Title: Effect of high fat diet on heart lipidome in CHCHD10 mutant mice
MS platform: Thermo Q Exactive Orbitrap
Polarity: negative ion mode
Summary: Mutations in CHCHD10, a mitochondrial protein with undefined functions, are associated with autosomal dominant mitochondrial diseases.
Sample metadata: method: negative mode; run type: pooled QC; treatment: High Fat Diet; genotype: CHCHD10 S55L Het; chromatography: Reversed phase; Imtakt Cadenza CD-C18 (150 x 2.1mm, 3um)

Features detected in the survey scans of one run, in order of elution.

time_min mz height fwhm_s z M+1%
5.25 605.321 7.0e5 9 1 34
5.25 1131.662 4.6e5 6 1 48
5.25 672.208 2.2e5 7 - -
5.25 1135.597 2.1e5 6 1 67
5.25 327.233 2.1e5 5 - -
5.25 582.236 2.1e5 3 - -
5.25 319.227 1.6e5 7 - -
5.25 724.306 1.6e5 7 - -
5.25 736.262 1.5e5 9 - -
5.26 609.257 4.1e5 9 1 35
5.26 654.236 3.0e5 8 1 29
5.26 1071.545 2.8e5 6 1 56
5.26 640.326 2.6e5 9 1 26
5.26 718.289 2.2e5 8 - -
5.26 327.180 1.5e5 13 - -
5.26 1165.585 1.5e5 5 1 73
5.26 850.469 1.4e5 7 - -
5.26 646.288 1.2e5 7 - -
5.26 294.181 8.9e4 6 - -
5.27 487.347 1.5e5 7 - -
5.27 706.243 1.1e5 5 - -
5.27 607.199 9.5e4 8 - -
5.28 611.313 1.7e5 8 - -
5.30 1111.598 1.6e5 8 1 63
5.30 271.046 1.0e5 8 - -
5.30 250.145 8.3e4 11 - -
5.32 538.315 8.0e5 13 1 32
5.32 1044.614 6.2e5 9 - -
5.32 297.243 5.7e5 12 - -
5.32 343.227 5.2e5 8 1 25
5.32 1107.663 3.2e5 8 1 90
5.32 279.233 2.0e5 6 - -
5.35 616.302 9.2e5 8 1 42
5.35 241.181 4.6e5 7 1 17
5.35 694.288 4.4e5 6 - -
5.35 533.288 3.9e5 6 - -
5.35 565.273 2.5e5 10 1 35
5.35 710.260 2.3e5 11 - -
5.35 636.257 2.2e5 12 - -
5.35 684.289 2.1e5 7 - -
5.35 643.340 1.4e5 3 - -
5.35 622.287 1.2e5 9 - -
5.35 486.343 4.7e5 12 - -
5.35 648.292 4.0e5 8 1 32
5.35 1151.650 3.9e5 6 1 67
5.35 1135.632 1.9e5 5 - -
5.35 1073.633 1.7e5 5 1 35
5.35 556.326 1.3e5 3 - -
5.35 665.378 9.7e4 3 - -
5.36 1043.611 9.5e5 10 - -
5.36 678.307 6.3e5 6 1 49
5.36 700.305 3.7e5 7 1 39
5.36 1100.652 1.7e5 6 - -
5.36 716.279 1.7e5 5 - -
5.36 762.275 1.3e5 8 - -
5.36 293.212 1.3e5 5 - -
5.36 649.309 1.2e5 6 - -
5.36 291.160 1.2e5 4 - -
5.37 712.260 2.8e5 8 1 38
5.37 844.516 2.0e5 6 - -
5.37 608.357 1.6e5 6 - -
5.37 1133.675 1.4e5 9 - -
5.37 608.320 1.1e5 4 - -
5.37 309.170 1.1e5 5 - -
5.39 557.287 4.9e5 6 1 34
5.39 1045.615 1.8e5 8 - -
5.39 695.291 1.3e5 6 - -
5.39 298.247 1.2e5 4 - -
5.40 1087.596 1.6e5 5 - -
5.40 225.040 1.2e5 38 - -
5.40 554.324 1.1e5 9 - -
5.42 654.341 2.4e5 7 1 36
5.42 630.236 1.8e5 7 - -
5.42 303.233 1.7e5 6 - -
5.42 682.333 1.1e5 8 - -
5.43 1001.564 5.9e5 5 1 42
5.43 585.257 4.3e5 6 - -
5.43 1025.563 3.9e5 5 1 44
5.43 433.236 2.3e5 7 - -
5.43 616.326 2.2e5 5 1 34
5.43 1069.623 1.4e5 4 - -
5.43 485.267 1.1e5 5 - -
5.44 600.203 6.2e5 6 1 33
5.44 336.859 4.5e5 3 - -
5.44 231.931 3.7e5 29 - -
5.44 598.255 3.2e5 8 1 29
5.44 584.238 2.2e5 6 - -
5.44 596.334 2.0e5 5 - -
5.44 267.073 1.4e5 3 - -
5.44 265.148 1.1e5 4 - -
5.44 1047.545 1.1e5 5 - -
5.45 450.262 5.6e5 7 1 27
5.45 1023.546 1.7e5 4 1 78
5.45 620.236 1.6e5 6 - -
5.45 648.209 1.2e5 5 - -
5.45 346.056 1.1e5 9 - -
5.45 249.978 8.8e4 3 - -
5.45 1053.558 8.8e4 6 - -
5.46 367.215 1.2e5 8 - -
5.46 1566.961 1.2e5 9 - -
5.47 597.304 8.2e5 8 1 34
5.47 558.237 1.1e5 7 - -
5.47 620.261 1.0e5 6 - -
5.47 637.256 8.3e4 5 - -
5.49 637.329 2.9e5 9 - -
5.49 512.359 1.3e5 8 1 43
5.49 1166.989 8.4e4 11 - -
5.50 267.196 4.7e5 6 1 20
5.50 323.259 1.1e5 11 - -
5.52 653.301 5.4e5 8 1 43
5.52 560.239 1.5e5 8 - -
5.53 608.357 1.6e5 4 - -
5.53 522.283 1.4e5 8 - -
5.53 596.237 1.2e5 6 - -
5.53 638.332 1.1e5 6 - -
5.53 460.156 1.1e5 6 - -
5.53 1093.584 9.4e4 5 - -
5.53 975.545 9.3e4 3 - -
5.53 664.254 9.2e4 9 - -
5.53 639.277 8.5e4 7 - -
5.55 544.266 6.9e5 8 1 33
5.55 576.203 3.6e5 7 1 41
5.55 561.256 2.9e5 6 1 26
5.55 591.287 2.3e5 7 1 42
5.55 1466.971 2.1e5 49 - -
5.55 419.153 1.9e5 5 - -
5.55 1063.597 1.8e5 6 1 69
5.55 402.150 1.6e5 6 - -
5.55 1100.652 1.4e5 7 - -
5.55 1135.631 1.3e5 4 - -
5.55 438.127 1.2e5 4 - -
5.55 638.264 8.6e4 7 - -
5.55 844.516 8.3e4 7 - -
5.55 906.546 8.2e4 5 - -
5.56 581.321 9.8e5 9 1 25
5.56 1083.663 9.2e5 5 1 52
5.56 554.302 8.7e5 7 1 30
5.56 838.560 5.3e5 5 1 54
5.56 301.217 3.4e5 6 1 27
5.56 648.292 3.4e5 8 - -
5.56 387.215 3.3e5 6 1 26
5.56 694.289 2.4e5 7 1 44
5.56 622.288 2.2e5 6 - -
5.56 1151.650 2.1e5 5 1 58
5.56 461.267 2.1e5 5 - -
5.56 710.260 2.0e5 5 - -
5.56 415.225 1.9e5 6 - -
5.56 1045.625 1.9e5 5 - -
5.56 712.261 1.7e5 7 1 23
5.56 977.563 1.7e5 7 1 71
5.56 953.563 1.6e5 5 1 85
5.56 411.242 1.3e5 4 - -
5.56 709.253 9.4e4 4 - -
5.56 464.150 8.4e4 6 - -
5.57 616.302 7.0e5 7 1 28
5.57 678.308 4.1e5 7 1 50
5.57 496.268 2.0e5 7 - -
5.57 684.289 1.7e5 10 1 19
5.57 279.233 1.5e5 7 - -
5.57 355.204 1.2e5 5 - -
5.57 594.281 9.0e4 9 - -
5.58 345.243 1.0e5 5 - -
5.58 221.154 9.3e4 4 - -
5.59 483.273 6.1e5 5 1 27
5.59 630.341 2.1e5 5 - -
5.59 312.172 1.5e5 29 - -
5.59 762.275 1.3e5 13 - -
5.59 716.279 1.1e5 9 - -
5.59 606.236 1.1e5 8 - -
5.59 473.282 8.3e4 2 - -
5.60 546.286 1.0e5 3 - -
5.60 701.308 9.9e4 8 - -
5.61 649.309 1.3e5 10 - -
5.61 236.105 9.6e4 9 - -
5.63 526.314 2.7e5 7 1 34
5.63 567.287 5.8e5 8 1 28
5.64 407.187 1.5e5 12 - -
5.64 858.532 1.1e5 6 - -
5.64 424.177 1.0e5 17 1 21
5.65 520.270 1.1e5 5 1 18
5.67 362.237 6.1e5 7 1 24
5.67 559.304 1.8e5 6 1 47
5.67 642.318 1.1e5 6 - -
5.67 530.325 9.2e4 7 - -
5.67 704.324 8.4e4 4 - -
5.68 623.320 2.6e5 6 1 35
5.68 607.339 1.7e5 7 - -
5.68 898.971 1.3e5 5 1 33
5.69 658.334 3.0e5 6 1 35
5.69 631.337 2.0e5 7 1 24
5.69 666.319 1.1e5 7 - -
5.70 801.984 2.1e5 4 1 11
5.70 784.994 2.0e5 5 - -
5.70 604.318 1.8e5 6 1 40
5.70 580.318 1.0e5 7 - -
5.70 522.284 1.8e5 8 1 28
5.70 560.239 1.1e5 6 - -
5.71 606.341 4.5e5 6 - -
5.71 682.334 2.8e5 7 1 41
5.71 606.236 9.5e4 8 - -
5.71 728.324 9.0e4 5 - -
5.71 986.573 8.2e4 5 - -
5.72 561.256 2.4e5 7 1 24
5.72 612.253 1.5e5 8 1 34
5.72 953.564 9.7e4 6 1 60
5.72 554.325 9.2e4 7 - -
5.73 577.276 2.3e5 7 - -
5.73 576.203 2.1e5 6 1 44
5.73 337.205 1.3e5 5 - -
5.74 321.243 1.8e5 6 - -
5.74 574.255 1.7e5 7 1 27
5.74 529.331 9.9e4 5 - -
5.75 643.319 5.2e5 8 1 38
5.75 640.362 3.1e5 6 1 37
5.75 504.273 2.4e5 6 1 24
5.75 609.214 1.2e5 5 1 41
5.76 307.195 1.6e5 5 1 11
5.76 594.265 9.9e4 5 1 21
5.77 554.287 2.4e5 6 1 40
5.77 583.198 2.3e5 6 1 35
5.77 568.249 1.8e5 6 1 26
5.78 551.260 5.0e5 7 1 25
5.78 250.145 1.2e5 10 1 12
5.78 603.232 1.1e5 6 1 31
5.78 613.231 9.0e4 5 1 36
5.79 581.250 8.9e4 5 - -
5.79 552.331 1.5e5 8 - -
5.79 594.306 1.3e5 8 - -
5.79 967.553 9.5e4 5 1 52
5.80 619.248 1.5e5 6 1 21
5.81 593.303 3.9e5 10 - -
5.82 388.253 5.7e5 6 1 26
5.86 502.294 7.7e5 7 1 32
5.87 444.333 1.2e5 7 1 32
5.87 255.233 2.0e5 8 1 17
5.87 646.252 9.9e4 7 - -
5.87 656.252 8.8e4 6 - -
5.88 243.196 3.7e5 7 1 15
5.88 611.273 2.2e5 6 1 31
5.88 624.271 1.5e5 6 1 34
5.88 662.269 1.4e5 6 1 36
5.89 594.282 5.7e5 7 1 33
5.89 345.243 1.8e5 6 1 26
5.89 626.220 1.5e5 6 1 41
5.89 610.256 1.0e5 5 - -
5.89 1053.595 8.3e4 5 1 51
5.89 584.253 8.2e4 6 1 61
5.92 535.304 4.7e5 6 1 31
5.93 530.302 1.9e5 7 1 30
5.93 609.321 1.5e5 7 1 27
5.93 1021.627 9.8e4 5 1 71
5.93 592.303 2.0e5 6 - -
5.93 295.228 1.7e5 10 - -
5.94 676.306 1.2e5 7 1 45
5.94 624.292 9.9e4 5 - -
5.94 558.324 9.6e4 5 1 32
5.94 608.318 5.2e5 6 - -
5.94 473.282 3.2e5 7 1 35
5.95 480.309 2.2e5 7 1 31
5.96 620.321 1.1e5 11 - -
5.96 654.309 1.0e5 7 - -
5.97 522.285 1.5e5 7 1 28
5.99 489.278 4.0e5 7 1 33
5.99 464.278 1.1e5 8 - -
5.99 594.341 9.6e4 7 - -
6.00 274.145 1.1e5 10 - -
6.00 281.248 3.9e5 8 1 20
6.00 470.349 2.3e5 7 1 30
6.00 608.357 1.4e5 6 1 34
6.02 684.350 1.4e5 5 1 35
6.03 554.288 2.3e5 7 1 34
6.04 409.236 2.8e5 10 - -
6.04 585.304 2.1e5 7 1 35
6.06 624.305 1.4e5 3 - -
6.06 764.292 1.1e5 5 1 41
6.08 702.321 3.6e5 4 1 37
6.08 488.359 3.3e5 7 1 31
6.08 650.307 2.4e5 6 - -
6.08 696.304 2.0e5 5 1 39
6.08 686.305 1.9e5 4 1 33
6.08 558.313 1.5e5 3 - -
6.08 718.295 1.5e5 4 - -
6.08 712.276 9.9e4 4 - -
6.08 748.311 9.6e4 4 - -
6.09 583.336 9.6e5 7 1 31
6.09 556.317 6.1e5 6 - -
6.09 1087.694 5.0e5 5 1 54
6.09 618.318 4.7e5 6 1 58
6.09 299.259 3.8e5 11 1 27
6.09 680.324 2.8e5 5 - -
6.09 651.326 1.6e5 5 1 51
6.09 1155.681 1.5e5 4 - -
6.09 754.292 1.3e5 2 - -
6.09 770.308 1.3e5 4 - -
6.09 714.276 1.1e5 5 - -
6.09 711.269 8.3e4 4 - -
6.10 506.325 7.7e5 7 1 32
6.10 347.259 1.2e5 7 1 23
6.10 1197.654 1.1e5 4 - -
6.12 1129.665 4.8e5 5 1 46
6.12 1078.668 2.0e5 5 1 60
6.12 1146.652 1.2e5 5 - -
6.12 559.325 1.1e5 12 - -
6.12 528.270 9.1e4 4 - -
6.12 722.296 8.5e4 11 - -
6.12 1021.625 8.3e4 4 - -
6.13 738.276 2.2e5 10 - -
6.13 289.056 1.2e5 11 - -
6.13 435.251 1.0e5 10 - -
6.13 1113.649 8.7e4 4 - -
6.14 691.001 2.0e5 12 - -
6.14 1557.008 1.9e5 6 1 105
6.14 955.615 1.7e5 3 - -
6.14 1027.634 1.7e5 7 - -
6.14 624.351 1.5e5 8 - -
6.15 532.298 6.3e5 9 1 29
6.15 624.291 5.5e5 9 - -
6.15 1025.634 3.2e5 8 - -
6.15 598.289 2.4e5 9 - -
6.15 584.357 2.3e5 7 - -
6.15 692.000 2.2e5 50 - -
6.15 671.292 2.1e5 4 - -
6.15 1547.981 1.8e5 4 1 123
6.15 584.320 1.7e5 7 - -
6.15 685.253 1.6e5 7 - -
6.15 834.532 8.6e4 6 - -
6.16 654.308 7.6e5 9 1 47
6.16 1530.993 7.4e5 5 1 94
6.16 1119.625 2.7e5 7 1 112
6.16 610.324 2.3e5 9 - -
6.16 1155.620 1.9e5 7 - -
6.16 539.995 1.9e5 5 - -
6.16 1172.639 1.8e5 6 - -
6.16 1051.649 1.7e5 6 - -
6.16 1149.639 1.7e5 8 - -
6.16 612.261 1.6e5 4 - -
6.16 552.294 1.5e5 5 - -
6.16 600.287 1.4e5 8 - -
6.17 1087.633 3.3e5 7 1 68
6.17 523.304 1.4e5 6 - -
6.18 1052.653 5.6e5 7 1 56
6.18 688.261 3.3e5 8 - -
6.18 1266.982 2.4e5 7 - -
6.18 540.656 1.8e5 6 - -
6.18 1165.620 1.7e5 7 1 94
6.18 690.256 1.5e5 8 - -
6.18 255.232 1.4e5 5 - -
6.18 407.220 1.4e5 3 - -
6.19 660.289 3.5e5 7 - -
6.19 693.997 2.8e5 15 - -
6.19 692.279 2.6e5 4 - -
6.19 1026.638 2.2e5 7 - -
6.19 1150.639 1.9e5 5 - -
6.19 638.368 1.8e5 7 - -
6.19 686.260 1.8e5 5 - -
6.20 670.288 4.8e5 9 - -
6.20 625.310 3.2e5 6 - -
6.20 325.275 2.9e5 11 - -
6.20 1171.638 2.5e5 7 - -
6.20 1023.642 1.7e5 4 - -
6.20 1188.621 1.3e5 7 - -
6.20 515.377 1.3e5 8 - -
6.20 744.293 1.2e5 5 - -
6.22 676.305 5.7e5 11 1 36
6.22 645.334 1.3e5 2 - -
6.22 307.264 1.1e5 4 - -
6.22 1598.982 1.1e5 7 - -
6.23 1093.619 1.2e5 8 - -
6.24 269.212 7.3e5 8 1 24
6.24 661.292 1.0e5 10 - -
6.26 1068.722 7.3e5 6 1 67
6.26 1136.709 2.4e5 6 1 66
6.26 321.210 9.2e4 5 - -
6.26 306.076 8.8e4 12 - -
6.27 658.368 1.9e5 6 - -
6.27 639.344 1.8e5 6 - -
6.27 1120.693 9.0e4 3 - -
6.28 513.369 6.8e5 8 - -
6.28 563.361 6.0e5 8 1 39
6.28 514.373 5.1e5 10 - -
6.28 687.368 2.0e5 9 - -
6.28 703.349 1.7e5 8 1 41
6.28 1013.730 1.6e5 5 - -
6.28 631.348 1.4e5 6 - -
6.28 231.087 1.2e5 12 - -
6.28 1169.767 9.7e4 5 1 90
6.28 1086.715 9.5e4 5 - -
6.28 640.371 9.4e4 6 - -
6.28 721.321 8.3e4 8 - -
6.30 590.380 7.4e5 8 1 34
6.30 625.361 4.6e5 8 1 24
6.30 1101.782 4.0e5 6 1 62
6.30 709.365 2.6e5 8 - -
6.30 521.283 2.4e5 5 1 38
6.30 680.323 2.4e5 7 - -
6.30 657.352 2.4e5 8 - -
6.30 484.331 2.3e5 8 - -
6.30 553.325 1.5e5 6 - -
6.30 599.297 9.1e4 12 - -
6.31 618.318 3.9e5 8 - -
